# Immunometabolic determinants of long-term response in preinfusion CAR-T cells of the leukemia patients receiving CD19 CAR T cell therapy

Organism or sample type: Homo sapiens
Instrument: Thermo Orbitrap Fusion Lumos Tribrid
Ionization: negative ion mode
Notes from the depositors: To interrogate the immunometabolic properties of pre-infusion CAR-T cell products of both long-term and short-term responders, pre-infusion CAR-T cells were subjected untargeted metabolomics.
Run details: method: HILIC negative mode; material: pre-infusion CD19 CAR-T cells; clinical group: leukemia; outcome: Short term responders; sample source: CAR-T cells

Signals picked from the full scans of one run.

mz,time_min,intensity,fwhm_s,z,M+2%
249.9701,0.04,7.3e4,2,-,-
201.9069,0.05,2.6e5,8,-,-
114.9493,0.05,2.6e5,18,-,-
72.0091,0.05,2.5e5,6,-,-
238.9128,0.05,2.4e5,10,-,-
139.9989,0.05,1.9e5,9,-,-
98.0248,0.05,1.8e5,54,-,-
112.0153,0.05,1.6e5,45,-,-
87.0452,0.05,1.5e5,5,-,-
96.9696,0.05,1.1e5,9,-,-
235.8703,0.05,1.0e5,18,-,-
237.9163,0.05,7.4e4,7,-,-
157.1235,0.05,5.7e4,9,-,-
243.9168,0.05,5.3e4,28,-,-
286.8883,0.05,3.8e4,18,-,-
153.0193,0.05,3.6e4,22,-,-
139.0036,0.05,3.1e4,19,-,-
130.0147,0.05,3.1e4,22,-,-
171.1390,0.05,3.0e4,4,-,-
101.0608,0.06,2.2e5,6,-,-
95.0251,0.06,2.1e5,3,-,-
316.8902,0.06,1.3e5,10,1,-
85.0295,0.06,1.1e5,18,-,-
96.0091,0.06,9.0e4,39,-,-
132.8679,0.06,8.2e4,12,-,-
220.8870,0.06,8.1e4,10,-,-
284.2677,0.06,5.6e4,4,-,-
129.0922,0.06,5.6e4,12,-,-
138.9407,0.06,5.3e4,3,-,-
143.1077,0.06,4.7e4,11,-,-
146.0248,0.06,4.4e4,8,-,-
315.8939,0.06,3.2e4,9,-,-
162.9399,0.06,3.2e4,29,-,-
126.0560,0.06,3.0e4,53,-,-
183.0413,0.06,2.9e4,23,-,-
245.8948,0.06,2.7e4,13,-,-
185.0570,0.06,2.6e4,4,-,-
183.8639,0.06,2.5e4,8,-,-
196.0486,0.06,2.5e4,9,-,-
289.0869,0.07,1.1e5,4,-,-
174.9340,0.07,1.1e5,54,-,-
243.8993,0.07,7.4e4,18,-,-
127.0036,0.07,4.6e4,6,-,-
71.0138,0.07,4.0e4,25,-,-
284.8632,0.07,3.6e4,10,-,-
96.0204,0.07,3.5e4,15,-,-
164.0214,0.07,3.4e4,29,-,-
170.0458,0.07,3.3e4,40,-,-
196.8434,0.07,2.7e4,7,-,-
236.9712,0.07,4.0e4,24,-,-
239.9131,0.07,3.9e4,9,-,-
129.0194,0.08,2.1e5,75,-,-
113.9943,0.08,1.4e5,2,-,-
129.0306,0.08,1.3e5,53,-,-
125.9000,0.08,1.2e5,23,-,-
141.0306,0.08,1.1e5,48,-,-
87.0200,0.08,1.0e5,17,-,-
76.9700,0.08,7.6e4,52,-,-
280.9973,0.08,5.5e4,13,-,-
258.9577,0.08,4.6e4,27,-,-
157.0256,0.08,4.5e4,37,-,-
202.0375,0.08,3.6e4,7,-,-
169.0255,0.08,3.6e4,22,-,-
89.8136,0.08,3.6e4,21,-,-
201.9866,0.08,3.4e4,25,-,-
155.0350,0.08,3.4e4,21,-,-
262.8814,0.08,3.2e4,33,-,-
130.0510,0.08,2.5e4,8,-,-
84.0091,0.08,2.5e4,8,-,-
196.9947,0.09,2.6e5,45,-,-
292.8914,0.09,1.3e5,29,-,-
233.9242,0.09,1.1e5,41,-,-
288.0130,0.09,9.7e4,53,-,-
287.9791,0.09,8.6e4,18,-,-
221.0307,0.09,8.4e4,28,-,-
311.9747,0.09,7.4e4,12,-,-
287.9755,0.09,6.9e4,18,-,-
310.9020,0.09,6.7e4,45,-,-
291.9886,0.09,6.5e4,26,-,-
197.0610,0.09,5.7e4,2,-,-
166.0509,0.09,5.7e4,28,-,-
334.9385,0.09,5.0e4,7,-,-
144.0303,0.09,3.5e4,43,-,-
139.0401,0.09,3.5e4,13,-,-
173.0089,0.09,3.2e4,10,-,-
223.0278,0.09,3.0e4,19,-,-
336.8985,0.09,2.5e4,6,-,-
95.0251,0.10,2.6e5,3,-,-
195.9061,0.10,1.3e5,9,-,-
236.9528,0.10,1.1e5,12,-,-
109.9997,0.10,1.1e5,13,-,-
272.8832,0.10,1.1e5,5,-,-
111.0088,0.10,1.1e5,33,-,-
141.0557,0.10,4.8e4,41,-,-
140.0353,0.10,4.8e4,53,-,-
198.9546,0.10,4.5e4,46,-,-
156.9986,0.10,4.3e4,46,-,-
125.0244,0.10,4.2e4,18,-,-
196.9034,0.10,3.9e4,15,-,-
192.9116,0.10,3.7e4,5,-,-
149.0609,0.10,3.4e4,33,-,-
293.8909,0.10,3.4e4,34,-,-
147.0300,0.10,3.0e4,12,-,-
208.9347,0.10,2.9e4,17,-,-
243.0067,0.10,2.9e4,6,-,-
222.8842,0.10,2.8e4,14,-,-
93.0346,0.10,2.8e4,20,-,-
140.9859,0.10,2.5e4,9,-,-
258.9207,0.10,2.5e4,23,-,-
127.0150,0.11,1.6e5,42,-,-
118.0298,0.11,7.8e4,4,-,-
116.0099,0.12,6.8e4,6,-,-
151.0402,0.12,5.9e4,27,-,-
178.9838,0.12,3.7e4,30,-,-
142.0145,0.12,3.3e4,18,-,-
197.9938,0.12,3.2e4,43,-,-
169.0507,0.12,3.0e4,18,-,-
198.9907,0.12,2.9e4,34,-,-
124.0040,0.13,1.2e5,22,-,-
143.0353,0.13,6.6e4,77,-,-
162.0421,0.13,3.7e4,32,-,-
120.0203,0.13,3.5e4,53,-,-
202.1283,0.13,3.2e4,4,-,-
153.0557,0.13,3.2e4,45,-,-
110.0361,0.13,3.1e4,44,-,-
156.0051,0.13,3.0e4,53,-,-
135.9400,0.13,2.6e4,5,-,-
129.9895,0.13,2.5e4,7,-,-
116.9337,0.14,2.7e5,8,-,-
95.0251,0.14,2.5e5,14,-,-
288.0090,0.14,8.9e4,39,-,-
97.0295,0.14,4.9e4,28,-,-
202.0266,0.14,3.6e4,4,-,-
115.9494,0.14,3.0e4,24,-,-
137.0275,0.14,2.6e4,9,-,-
83.0138,0.14,2.5e4,6,-,-
103.0149,0.15,2.3e5,10,-,-
99.0088,0.15,2.1e5,39,-,-
113.0244,0.15,1.3e5,46,-,-
122.0329,0.15,1.2e5,33,-,-
137.0244,0.15,1.1e5,56,-,-
149.0244,0.15,8.4e4,42,-,-
86.0077,0.15,6.9e4,31,-,-
123.0088,0.15,5.8e4,25,-,-
121.9441,0.15,4.5e4,35,-,-
109.0296,0.15,2.9e4,19,-,-
135.0451,0.15,1.8e5,18,-,-
112.9894,0.15,1.3e5,9,-,-
120.0568,0.15,8.4e4,33,-,-
156.0302,0.15,4.6e4,40,-,-
199.0362,0.15,4.0e4,44,-,-
74.0247,0.15,3.6e4,31,-,-
130.0591,0.15,3.1e4,51,-,-
202.0580,0.16,1.4e5,5,-,-
234.9758,0.16,1.2e5,25,-,-
131.0350,0.16,9.1e4,35,-,-
257.9471,0.16,8.7e4,43,-,-
257.9606,0.16,6.2e4,35,-,-
110.0248,0.16,4.9e4,53,-,-
98.9756,0.16,3.8e4,28,-,-
314.9280,0.16,3.7e4,39,-,-
118.9653,0.16,2.7e4,45,-,-
202.4766,0.17,5.8e4,6,-,-
372.9718,0.17,5.1e4,45,-,-
316.9820,0.17,4.6e4,18,-,-
275.0358,0.17,3.9e4,43,-,-
150.1012,0.17,3.8e4,29,-,-
94.0298,0.17,3.4e4,49,-,-
101.0357,0.17,2.5e4,15,-,-
292.9458,0.18,9.0e4,46,-,-
409.1083,0.18,4.2e4,2,-,-
83.0502,0.18,3.3e4,45,-,-
276.9313,0.18,3.2e4,42,-,-
86.0013,0.18,2.5e4,12,-,-
158.8711,0.19,3.7e4,51,-,-
127.0036,0.20,4.5e4,3,-,-
130.9573,0.20,4.5e4,46,-,-
113.9943,0.21,1.5e5,12,-,-
83.0251,0.22,1.6e5,47,-,-
135.9499,0.22,6.1e4,7,-,-
126.0310,0.22,2.7e4,35,-,-
111.0201,0.22,2.5e5,20,-,-
102.0098,0.22,1.4e5,47,-,-
202.0537,0.22,1.1e5,5,-,-
117.0557,0.22,1.1e5,52,-,-
178.2916,0.22,5.9e4,5,-,-
116.0434,0.22,4.4e4,31,-,-
105.0379,0.22,4.1e4,23,-,-
297.9589,0.22,4.0e4,26,-,-
156.9908,0.22,2.9e4,49,-,-
163.0400,0.22,2.9e4,13,-,-
202.1272,0.22,2.7e4,6,-,-
164.0353,0.22,2.6e4,7,-,-
127.0035,0.23,4.5e4,2,-,-
94.9950,0.23,3.8e4,75,-,-
293.0028,0.23,3.0e4,52,-,-
321.9036,0.23,2.5e4,19,-,-
177.9032,0.25,1.1e5,38,-,-
116.0100,0.25,8.0e4,14,-,-
142.0509,0.25,3.8e4,28,-,-
